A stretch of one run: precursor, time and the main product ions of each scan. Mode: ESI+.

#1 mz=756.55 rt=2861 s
146.98	1.000
158.96	0.097
184.07	0.681
226.95	0.186
362.92	0.121
478.32	0.106
500.30	0.087
551.50	0.307
552.50	0.082
573.48	0.396
574.48	0.217
697.47	0.435
698.47	0.246
756.55	0.679

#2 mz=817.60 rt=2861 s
167.98	0.100
184.07	0.187
226.95	0.232
294.94	0.116
362.92	0.299
430.91	0.174
535.52	0.116
562.41	0.100
746.51	0.116
747.47	0.095
747.51	0.170
757.52	0.154
805.53	0.100
817.60	1.000

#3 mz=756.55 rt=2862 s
146.98	1.000
158.97	0.110
184.07	0.686
226.95	0.149
239.24	0.076
362.92	0.108
441.24	0.083
551.50	0.189
552.50	0.100
573.48	0.335
574.48	0.172
697.47	0.737
698.47	0.146
756.54	0.646

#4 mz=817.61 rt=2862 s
184.07	0.184
226.95	0.207
362.92	0.211
430.91	0.098
498.91	0.162
559.40	0.094
566.88	0.113
601.19	0.086
746.49	0.132
746.53	0.086
747.45	0.086
748.48	0.102
817.51	0.098
817.61	1.000

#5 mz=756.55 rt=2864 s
146.98	1.000
147.98	0.081
184.07	0.676
226.96	0.097
362.92	0.097
430.92	0.109
500.31	0.097
551.50	0.272
552.52	0.097
573.48	0.457
574.49	0.258
697.48	0.529
698.48	0.155
756.54	0.463

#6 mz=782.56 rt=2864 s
125.00	0.048
135.85	0.042
146.98	0.101
184.07	1.000
185.08	0.065
226.95	0.058
264.19	0.042
362.92	0.046
599.50	0.062
600.50	0.044
621.48	0.044
723.48	0.120
724.50	0.039
782.57	0.057

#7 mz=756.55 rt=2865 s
146.98	1.000
158.96	0.082
184.07	0.561
226.95	0.268
269.22	0.070
430.91	0.142
441.24	0.124
551.50	0.198
552.50	0.093
573.48	0.350
574.48	0.099
697.47	0.497
698.48	0.181
756.55	0.641

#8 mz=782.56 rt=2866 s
146.98	0.180
158.97	0.054
184.07	1.000
185.08	0.062
226.95	0.121
294.93	0.038
446.87	0.042
578.51	0.053
599.51	0.044
600.49	0.042
723.49	0.064
756.53	0.048
780.57	0.042
782.56	0.120

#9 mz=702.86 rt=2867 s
158.96	0.108
164.15	0.050
184.07	1.000
226.95	0.834
279.27	0.067
280.27	0.056
294.94	0.114
339.29	0.564
340.29	0.161
362.92	0.215
364.26	0.067
430.91	0.151
438.28	0.050
561.52	0.068

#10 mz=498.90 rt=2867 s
90.98	0.057
103.80	0.052
158.96	1.000
171.01	0.052
226.82	0.057
226.95	0.441
227.16	0.048
227.95	0.084
298.91	0.050
359.26	0.054
495.56	0.048
496.55	0.063
496.83	0.156
497.33	0.052

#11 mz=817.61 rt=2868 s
184.07	0.220
186.07	0.087
226.95	0.311
235.20	0.091
362.92	0.191
380.37	0.095
391.21	0.100
430.91	0.187
431.93	0.095
702.90	0.091
747.52	0.129
756.55	0.158
817.46	0.129
817.60	1.000

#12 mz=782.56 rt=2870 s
125.00	0.049
146.98	0.192
164.25	0.031
184.07	1.000
185.07	0.064
226.95	0.083
242.93	0.053
362.92	0.037
430.90	0.046
599.50	0.069
723.49	0.054
724.49	0.033
757.56	0.037
782.56	0.116

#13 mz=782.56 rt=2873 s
146.98	0.101
184.07	1.000
185.07	0.109
226.88	0.030
226.95	0.072
242.92	0.051
362.92	0.067
378.90	0.037
446.89	0.045
498.89	0.039
581.34	0.030
599.49	0.058
723.49	0.067
782.57	0.169

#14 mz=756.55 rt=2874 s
146.98	1.000
147.99	0.070
158.96	0.060
184.07	0.578
226.95	0.177
362.93	0.089
551.50	0.140
552.50	0.074
573.48	0.239
574.49	0.187
697.47	0.661
698.48	0.261
699.50	0.066
756.55	0.588

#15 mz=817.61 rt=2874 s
159.96	0.088
184.07	0.118
185.08	0.097
226.95	0.399
362.92	0.202
401.92	0.101
430.91	0.181
573.49	0.084
621.47	0.101
707.07	0.109
746.50	0.101
747.51	0.109
756.54	0.113
817.61	1.000

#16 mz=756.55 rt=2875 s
146.98	1.000
164.99	0.063
184.07	0.531
226.95	0.147
430.91	0.076
441.25	0.060
551.50	0.152
573.48	0.542
574.49	0.161
575.49	0.069
697.48	0.525
698.47	0.145
699.48	0.071
756.54	0.585

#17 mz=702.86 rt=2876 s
125.00	0.070
158.96	0.075
184.07	1.000
185.08	0.106
226.95	0.846
228.95	0.052
294.94	0.094
313.27	0.085
339.29	0.618
340.29	0.140
362.92	0.290
364.26	0.094
430.91	0.115
561.52	0.046

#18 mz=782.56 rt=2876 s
129.47	0.038
146.98	0.172
184.07	1.000
185.07	0.076
226.95	0.089
294.95	0.037
430.91	0.061
577.51	0.058
599.50	0.076
601.52	0.042
723.48	0.059
724.48	0.042
757.57	0.045
782.57	0.124

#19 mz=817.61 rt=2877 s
55.86	0.081
158.96	0.143
226.95	0.163
242.93	0.093
260.18	0.089
362.93	0.163
430.90	0.174
475.93	0.085
696.48	0.085
746.51	0.178
747.52	0.089
756.56	0.085
817.50	0.085
817.60	1.000

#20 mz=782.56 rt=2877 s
106.37	0.030
125.00	0.035
146.98	0.110
184.07	1.000
185.08	0.039
226.95	0.075
362.93	0.044
447.11	0.034
599.49	0.076
600.49	0.037
723.49	0.040
724.50	0.054
726.57	0.032
782.57	0.118

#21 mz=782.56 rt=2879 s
74.35	0.031
82.42	0.029
125.00	0.036
146.98	0.061
184.07	1.000
185.08	0.052
186.08	0.044
226.95	0.067
430.91	0.089
599.50	0.072
723.50	0.046
724.49	0.031
734.54	0.030
782.56	0.120

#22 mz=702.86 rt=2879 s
121.10	0.048
158.96	0.074
184.07	1.000
185.07	0.088
226.95	0.920
227.95	0.058
279.27	0.084
294.94	0.151
339.28	0.444
340.29	0.098
362.93	0.208
364.26	0.120
364.93	0.057
430.91	0.121

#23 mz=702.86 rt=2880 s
184.07	0.987
185.08	0.098
226.95	0.618
227.96	0.094
294.94	0.139
339.29	1.000
340.29	0.114
362.92	0.501
364.26	0.407
365.26	0.119
430.91	0.786
462.30	0.114
498.90	0.254
561.52	0.216

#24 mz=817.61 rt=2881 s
125.00	0.097
158.96	0.160
199.81	0.097
226.95	0.202
227.96	0.090
362.92	0.160
380.88	0.086
430.91	0.175
432.92	0.101
535.40	0.086
746.51	0.287
747.51	0.101
756.55	0.142
817.61	1.000

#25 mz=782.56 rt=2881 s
106.95	0.047
162.96	0.047
184.07	1.000
185.08	0.070
226.95	0.092
242.92	0.057
362.92	0.092
378.91	0.051
430.91	0.047
577.51	0.055
599.51	0.076
723.49	0.126
724.49	0.063
782.57	0.208

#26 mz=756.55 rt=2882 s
146.98	1.000
158.97	0.082
184.07	0.796
226.95	0.219
362.93	0.108
442.25	0.071
551.49	0.169
552.51	0.115
573.48	0.286
574.49	0.132
576.50	0.076
697.47	0.548
698.48	0.199
756.55	0.775

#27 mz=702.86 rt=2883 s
135.11	0.060
158.96	0.103
184.07	0.850
185.07	0.065
226.95	1.000
227.95	0.077
279.27	0.070
294.94	0.179
313.27	0.069
339.29	0.513
340.29	0.149
362.92	0.278
364.26	0.106
430.92	0.074

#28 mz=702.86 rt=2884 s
149.13	0.073
158.96	0.105
184.07	1.000
226.95	0.992
227.95	0.077
228.96	0.075
279.26	0.081
294.94	0.090
339.29	0.619
340.29	0.154
341.29	0.049
362.92	0.230
364.26	0.148
430.91	0.110

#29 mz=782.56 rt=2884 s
146.98	0.184
184.07	1.000
185.08	0.080
226.95	0.105
255.94	0.047
446.88	0.044
551.49	0.036
577.52	0.047
599.50	0.042
600.50	0.036
723.50	0.095
724.49	0.089
780.59	0.041
782.56	0.161

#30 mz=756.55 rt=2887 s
146.98	1.000
164.99	0.117
184.07	0.779
185.08	0.080
226.95	0.176
362.93	0.092
363.93	0.096
551.51	0.137
573.48	0.250
574.48	0.170
697.48	0.517
698.47	0.196
699.47	0.096
756.55	0.583

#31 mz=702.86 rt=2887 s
158.96	0.137
184.07	0.991
185.07	0.078
226.95	1.000
247.24	0.061
261.26	0.054
294.94	0.114
313.27	0.114
337.27	0.045
339.29	0.713
340.29	0.250
362.92	0.190
364.26	0.154
430.91	0.130

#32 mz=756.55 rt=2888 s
146.98	1.000
147.98	0.094
148.98	0.106
164.99	0.116
184.07	0.554
226.95	0.248
430.90	0.104
551.49	0.147
552.50	0.116
573.48	0.613
574.48	0.162
697.47	0.585
698.47	0.390
756.55	0.691

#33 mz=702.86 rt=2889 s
125.00	0.063
158.96	0.123
163.15	0.050
184.07	1.000
185.07	0.115
226.95	0.906
279.26	0.090
294.94	0.145
313.27	0.060
339.29	0.564
340.29	0.146
362.92	0.299
364.26	0.117
430.91	0.108

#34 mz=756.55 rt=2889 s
146.98	1.000
164.99	0.092
184.07	0.908
226.95	0.254
478.33	0.082
500.31	0.085
551.50	0.152
573.48	0.365
574.49	0.155
697.47	0.780
698.48	0.263
699.47	0.169
725.55	0.094
756.55	0.708

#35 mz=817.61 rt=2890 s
109.10	0.096
158.96	0.096
184.07	0.265
226.95	0.197
226.99	0.133
270.98	0.137
275.20	0.112
362.93	0.133
430.91	0.201
432.92	0.185
746.48	0.173
747.53	0.169
814.56	0.153
817.61	1.000

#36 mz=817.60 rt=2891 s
184.08	0.125
226.95	0.217
270.97	0.077
362.92	0.205
395.14	0.092
488.87	0.074
743.53	0.071
746.51	0.089
747.50	0.145
749.51	0.071
752.58	0.074
787.01	0.086
805.54	0.095
817.60	1.000

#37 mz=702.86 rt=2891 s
184.07	1.000
226.95	0.679
294.93	0.133
339.29	0.847
340.29	0.129
362.92	0.511
364.26	0.509
365.26	0.190
430.91	0.830
431.92	0.200
498.90	0.145
561.51	0.104
562.53	0.106
563.53	0.100

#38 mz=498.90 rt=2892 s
59.69	0.043
76.44	0.045
90.98	0.176
116.16	0.047
121.01	0.043
158.96	1.000
159.97	0.034
176.97	0.043
226.95	0.640
227.02	0.043
227.96	0.034
228.95	0.034
433.26	0.043
495.57	0.063

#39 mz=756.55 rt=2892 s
146.98	1.000
184.07	0.664
226.95	0.254
362.92	0.070
430.91	0.072
441.24	0.068
478.34	0.074
551.50	0.082
552.49	0.114
573.49	0.285
574.49	0.088
697.47	0.438
698.48	0.266
756.55	0.671

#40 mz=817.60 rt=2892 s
184.07	0.132
226.95	0.188
303.00	0.062
362.93	0.132
430.92	0.174
478.30	0.062
634.86	0.094
697.47	0.068
746.50	0.068
747.49	0.071
757.57	0.076
758.42	0.065
761.46	0.074
817.61	1.000

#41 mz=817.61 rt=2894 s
163.29	0.084
184.07	0.124
208.10	0.080
225.07	0.076
226.95	0.342
272.98	0.095
294.94	0.080
362.92	0.142
430.92	0.120
432.90	0.087
702.85	0.091
746.50	0.105
755.50	0.095
817.61	1.000

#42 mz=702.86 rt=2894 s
95.08	0.045
158.96	0.150
184.07	0.900
226.95	1.000
265.25	0.047
266.28	0.063
279.27	0.101
294.94	0.156
339.29	0.556
340.29	0.179
362.92	0.235
364.26	0.103
365.26	0.059
430.91	0.074

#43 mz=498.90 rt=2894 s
90.98	0.159
120.96	0.041
158.96	1.000
159.97	0.034
161.01	0.041
221.05	0.043
226.95	0.509
227.96	0.082
430.31	0.045
495.56	0.047
497.34	0.030

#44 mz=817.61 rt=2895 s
167.98	0.079
176.98	0.082
184.07	0.261
218.92	0.069
226.95	0.309
246.97	0.069
271.00	0.069
298.20	0.086
362.93	0.100
430.92	0.192
621.49	0.072
746.50	0.076
747.51	0.093
817.60	1.000

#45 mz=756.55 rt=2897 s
146.98	1.000
184.07	0.987
185.08	0.085
226.95	0.163
239.23	0.106
352.89	0.191
441.23	0.090
551.50	0.193
552.50	0.101
573.48	0.276
574.48	0.126
697.48	0.651
698.47	0.309
756.55	0.834

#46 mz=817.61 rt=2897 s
226.11	0.066
226.95	0.269
227.95	0.066
343.23	0.066
356.94	0.069
362.93	0.110
430.93	0.125
652.09	0.063
746.50	0.191
747.52	0.161
755.48	0.078
757.57	0.087
759.53	0.075
817.61	1.000

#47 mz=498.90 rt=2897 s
76.55	0.059
90.97	0.163
98.60	0.065
158.96	1.000
159.97	0.149
160.97	0.065
226.95	0.983
227.95	0.079
228.95	0.062
495.55	0.053
496.57	0.090

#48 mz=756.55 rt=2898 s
146.98	1.000
158.96	0.113
184.07	0.472
226.95	0.184
430.91	0.093
500.32	0.112
551.50	0.082
552.50	0.069
573.48	0.328
574.49	0.079
575.49	0.067
697.47	0.427
698.48	0.142
756.55	0.490

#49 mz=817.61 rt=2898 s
184.07	0.149
226.95	0.286
247.02	0.074
315.19	0.078
362.93	0.223
430.91	0.160
437.19	0.082
621.47	0.100
746.47	0.104
746.52	0.108
747.50	0.115
756.53	0.078
815.68	0.082
817.61	1.000

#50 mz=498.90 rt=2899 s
47.97	0.059
71.63	0.069
90.97	0.115
114.36	0.072
158.96	1.000
160.96	0.059
212.92	0.062
226.95	0.691
227.96	0.069
228.95	0.106
361.28	0.072
495.56	0.069
497.25	0.047
499.26	0.059

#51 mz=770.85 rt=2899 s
125.00	0.071
146.98	0.055
158.96	0.189
164.01	0.082
184.07	0.187
226.95	1.000
227.95	0.064
294.94	0.164
362.92	0.602
363.92	0.219
364.93	0.066
389.30	0.061
430.91	0.310
629.55	0.100

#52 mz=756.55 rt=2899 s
142.03	0.053
146.98	1.000
158.96	0.082
165.00	0.049
184.07	0.596
226.95	0.275
362.93	0.053
551.51	0.093
552.50	0.097
573.49	0.403
574.48	0.104
697.48	0.625
698.48	0.188
756.55	0.544

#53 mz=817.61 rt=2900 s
146.98	0.140
162.96	0.213
184.07	0.226
226.95	0.298
227.96	0.106
228.19	0.106
273.14	0.106
362.93	0.170
430.91	0.132
746.51	0.268
747.51	0.170
748.51	0.149
814.54	0.153
817.61	1.000

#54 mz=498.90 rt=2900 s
68.39	0.055
73.28	0.060
90.78	0.060
90.98	0.076
98.12	0.057
109.10	0.052
112.08	0.060
112.40	0.065
158.91	0.052
158.96	1.000
226.95	0.615
227.95	0.102
417.25	0.062
495.57	0.060

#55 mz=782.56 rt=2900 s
64.08	0.032
146.98	0.075
184.07	1.000
185.08	0.113
226.95	0.040
242.92	0.035
362.93	0.048
378.90	0.042
430.91	0.085
599.50	0.086
600.50	0.057
723.49	0.048
724.50	0.030
782.56	0.196

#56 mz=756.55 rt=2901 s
146.98	1.000
147.98	0.069
184.07	0.735
226.95	0.168
362.92	0.130
500.31	0.069
551.50	0.154
552.50	0.101
553.50	0.075
573.48	0.292
574.49	0.077
697.48	0.448
698.48	0.196
756.55	0.541

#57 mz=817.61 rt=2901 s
124.94	0.090
146.98	0.076
226.95	0.278
284.17	0.080
362.92	0.097
430.92	0.201
461.90	0.083
566.87	0.115
746.50	0.253
747.50	0.108
752.57	0.090
755.48	0.080
756.52	0.094
817.61	1.000

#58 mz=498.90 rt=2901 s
62.44	0.046
74.40	0.044
85.72	0.044
90.97	0.104
101.30	0.046
106.56	0.053
109.10	0.049
137.01	0.046
154.06	0.049
158.96	1.000
226.95	0.467
227.96	0.091
230.93	0.046
430.32	0.046

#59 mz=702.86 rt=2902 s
158.96	0.095
184.07	0.811
185.07	0.069
226.95	1.000
279.27	0.056
280.27	0.070
294.94	0.069
313.27	0.081
339.29	0.502
340.29	0.141
341.29	0.066
362.92	0.246
364.26	0.199
430.91	0.064

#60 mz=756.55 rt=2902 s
146.98	1.000
147.99	0.109
184.07	0.633
226.95	0.161
362.92	0.151
430.91	0.172
500.30	0.125
551.50	0.143
552.50	0.135
573.48	0.477
574.48	0.185
697.47	0.630
698.48	0.292
756.55	0.599

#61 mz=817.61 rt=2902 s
158.96	0.124
184.07	0.161
189.09	0.091
198.08	0.087
226.95	0.273
301.21	0.083
362.92	0.149
396.85	0.087
438.17	0.087
498.90	0.120
746.51	0.198
746.93	0.087
757.55	0.099
817.61	1.000

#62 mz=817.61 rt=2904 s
158.96	0.110
184.07	0.189
226.95	0.174
265.96	0.110
362.92	0.212
408.29	0.087
430.91	0.163
498.94	0.091
746.51	0.174
747.50	0.208
748.47	0.080
750.57	0.114
813.68	0.076
817.61	1.000

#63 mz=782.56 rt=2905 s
58.37	0.041
146.98	0.200
184.07	1.000
185.07	0.052
226.95	0.225
228.95	0.038
242.92	0.048
430.91	0.079
577.52	0.049
599.51	0.090
643.48	0.040
723.48	0.148
724.50	0.044
782.58	0.149

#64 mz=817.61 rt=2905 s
130.99	0.064
184.07	0.127
226.95	0.231
265.97	0.057
311.01	0.047
362.92	0.076
430.08	0.054
430.91	0.099
745.48	0.054
746.51	0.123
747.50	0.050
748.51	0.047
756.50	0.052
817.60	1.000

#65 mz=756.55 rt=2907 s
146.98	0.889
158.96	0.098
184.07	1.000
226.95	0.236
500.31	0.114
551.50	0.125
552.51	0.188
573.48	0.647
574.48	0.350
576.48	0.098
697.47	0.624
698.48	0.180
699.48	0.228
756.55	0.899

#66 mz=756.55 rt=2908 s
146.98	0.981
164.00	0.090
184.07	1.000
206.05	0.092
226.95	0.255
265.96	0.109
551.50	0.253
553.51	0.102
573.48	0.265
574.49	0.199
697.48	0.388
698.48	0.399
699.48	0.173
756.55	0.601

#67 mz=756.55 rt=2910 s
146.98	1.000
184.07	0.690
226.95	0.230
239.23	0.082
294.94	0.095
500.31	0.091
551.50	0.169
573.48	0.395
574.49	0.124
575.51	0.104
697.47	0.471
698.48	0.254
699.48	0.124
756.55	0.696

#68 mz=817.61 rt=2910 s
158.96	0.131
184.07	0.299
226.95	0.377
310.23	0.115
348.23	0.107
362.92	0.197
430.91	0.119
621.47	0.119
746.51	0.111
747.51	0.123
747.55	0.143
756.56	0.127
782.58	0.152
817.61	1.000

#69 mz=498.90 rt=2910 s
90.98	0.116
102.89	0.047
155.01	0.043
158.96	1.000
162.94	0.039
163.52	0.045
200.06	0.039
226.95	0.557
227.95	0.090
228.96	0.033
291.18	0.045
298.91	0.039
365.14	0.043
496.56	0.069

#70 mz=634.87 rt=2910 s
138.06	0.027
158.96	0.129
170.05	0.021
223.70	0.022
226.95	1.000
227.95	0.051
228.96	0.035
294.93	0.061
339.26	0.024
362.92	0.123
407.26	0.021
430.91	0.030
438.20	0.021
498.89	0.029

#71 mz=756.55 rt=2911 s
146.98	0.729
158.97	0.101
164.99	0.088
184.07	1.000
226.95	0.178
362.92	0.086
478.32	0.090
551.50	0.191
552.50	0.075
573.48	0.435
574.49	0.191
697.47	0.475
698.48	0.176
756.54	0.567

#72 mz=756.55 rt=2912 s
146.98	1.000
184.07	0.965
226.95	0.250
362.92	0.091
392.29	0.052
441.23	0.064
500.31	0.062
551.50	0.091
552.50	0.094
573.48	0.351
574.48	0.148
697.47	0.480
698.48	0.143
756.54	0.632

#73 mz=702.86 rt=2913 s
135.11	0.041
158.96	0.143
184.07	0.694
226.95	1.000
279.26	0.040
294.93	0.125
337.27	0.062
339.29	0.479
340.29	0.119
362.92	0.172
363.93	0.048
364.26	0.047
430.92	0.088
561.52	0.051

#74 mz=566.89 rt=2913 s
46.64	0.038
75.99	0.035
158.96	0.503
159.97	0.079
170.11	0.039
195.63	0.038
206.76	0.041
207.49	0.039
226.95	1.000
227.95	0.136
228.95	0.079
294.94	0.056
362.92	0.044
430.28	0.041

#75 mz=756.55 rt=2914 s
146.98	1.000
148.98	0.079
158.96	0.084
184.07	0.792
216.91	0.097
226.95	0.228
500.31	0.081
551.50	0.244
552.51	0.089
573.48	0.278
574.48	0.163
697.47	0.596
698.49	0.189
756.55	0.890

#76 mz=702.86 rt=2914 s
158.96	0.145
184.07	1.000
226.95	0.552
294.94	0.149
339.29	0.792
340.29	0.273
362.93	0.868
364.26	0.522
365.27	0.122
430.91	0.906
431.92	0.128
498.90	0.132
561.52	0.132
702.55	0.118

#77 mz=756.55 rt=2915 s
146.98	1.000
184.07	0.603
226.95	0.146
294.94	0.086
362.92	0.239
500.31	0.102
551.49	0.141
573.48	0.360
574.48	0.216
613.56	0.077
697.47	0.501
698.49	0.306
699.48	0.135
756.55	0.812

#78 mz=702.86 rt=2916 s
158.97	0.106
184.07	1.000
226.95	0.557
294.94	0.190
339.29	0.803
340.29	0.391
362.92	0.578
364.26	0.460
365.26	0.130
430.91	0.909
462.30	0.124
498.90	0.114
561.52	0.104
702.54	0.110

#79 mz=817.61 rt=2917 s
184.07	0.242
191.10	0.079
226.95	0.440
294.94	0.087
362.92	0.119
393.29	0.126
498.89	0.116
566.90	0.090
746.51	0.148
748.50	0.123
748.55	0.083
749.45	0.083
751.40	0.097
817.61	1.000

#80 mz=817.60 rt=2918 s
184.07	0.245
226.95	0.241
402.92	0.082
409.16	0.097
430.91	0.121
431.91	0.078
483.99	0.086
556.87	0.082
745.48	0.113
746.52	0.167
747.51	0.125
748.49	0.132
759.51	0.113
817.61	1.000

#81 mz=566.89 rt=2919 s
80.77	0.029
90.97	0.025
92.91	0.025
132.11	0.024
149.91	0.026
158.96	0.500
159.97	0.024
226.85	0.034
226.95	1.000
227.95	0.108
228.96	0.054
231.00	0.029
362.92	0.038
565.38	0.031

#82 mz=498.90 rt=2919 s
46.90	0.059
90.98	0.157
91.98	0.048
158.91	0.043
158.96	1.000
159.96	0.034
160.97	0.043
162.94	0.041
226.95	0.616
227.96	0.093
232.92	0.045
288.02	0.061
337.27	0.048
496.56	0.048

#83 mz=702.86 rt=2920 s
158.96	0.080
184.07	0.896
185.08	0.067
226.95	1.000
227.96	0.089
265.25	0.080
294.94	0.098
339.29	0.598
340.29	0.192
362.92	0.276
364.26	0.089
365.26	0.069
430.91	0.199
562.54	0.062

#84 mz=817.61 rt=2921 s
167.98	0.099
184.07	0.146
226.95	0.170
265.95	0.087
294.93	0.087
333.95	0.087
362.93	0.123
430.91	0.091
498.90	0.166
566.87	0.095
746.51	0.229
747.49	0.103
782.57	0.123
817.60	1.000

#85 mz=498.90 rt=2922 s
52.66	0.058
57.03	0.043
90.98	0.045
92.98	0.041
130.53	0.058
158.96	1.000
159.97	0.130
177.98	0.050
226.95	0.590
227.96	0.063
228.95	0.032
337.26	0.048
431.32	0.054
495.56	0.032

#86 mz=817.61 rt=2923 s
97.07	0.120
184.07	0.264
226.95	0.252
430.91	0.413
490.89	0.103
566.88	0.128
634.87	0.120
746.50	0.169
747.51	0.186
749.53	0.223
750.56	0.124
757.56	0.124
814.52	0.157
817.61	1.000

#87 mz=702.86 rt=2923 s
184.07	1.000
185.07	0.071
226.95	0.961
227.95	0.052
279.27	0.051
280.27	0.057
294.93	0.099
313.28	0.084
339.29	0.810
340.29	0.174
362.92	0.390
364.26	0.146
430.91	0.138
561.53	0.084

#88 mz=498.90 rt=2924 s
90.98	0.098
116.67	0.061
158.96	1.000
159.00	0.056
159.96	0.119
161.02	0.061
216.92	0.061
226.60	0.069
226.95	0.680
227.95	0.053
283.12	0.066
495.57	0.050

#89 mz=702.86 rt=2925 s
158.96	0.129
184.07	0.743
185.07	0.160
226.95	1.000
228.95	0.068
265.25	0.065
279.27	0.073
280.27	0.093
294.94	0.095
339.29	0.578
340.29	0.178
362.92	0.313
364.26	0.193
430.91	0.178

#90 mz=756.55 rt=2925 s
146.98	1.000
164.01	0.074
184.07	0.532
226.95	0.266
362.92	0.097
430.91	0.115
551.50	0.147
552.50	0.084
573.48	0.323
574.49	0.089
697.47	0.459
698.48	0.266
700.48	0.084
756.55	0.569

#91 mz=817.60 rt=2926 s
185.08	0.121
226.95	0.166
265.95	0.079
341.17	0.083
345.21	0.083
362.93	0.097
430.92	0.183
746.50	0.248
747.51	0.097
747.69	0.076
749.53	0.121
750.53	0.093
751.55	0.093
817.61	1.000

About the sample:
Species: Homo sapiens
Mass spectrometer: maXis
Sample: material: sputum; method: maXis instrument, HPLC; clinical group: non-CF healthy
Title: CF sputum HPLC CF v non-CF maxis
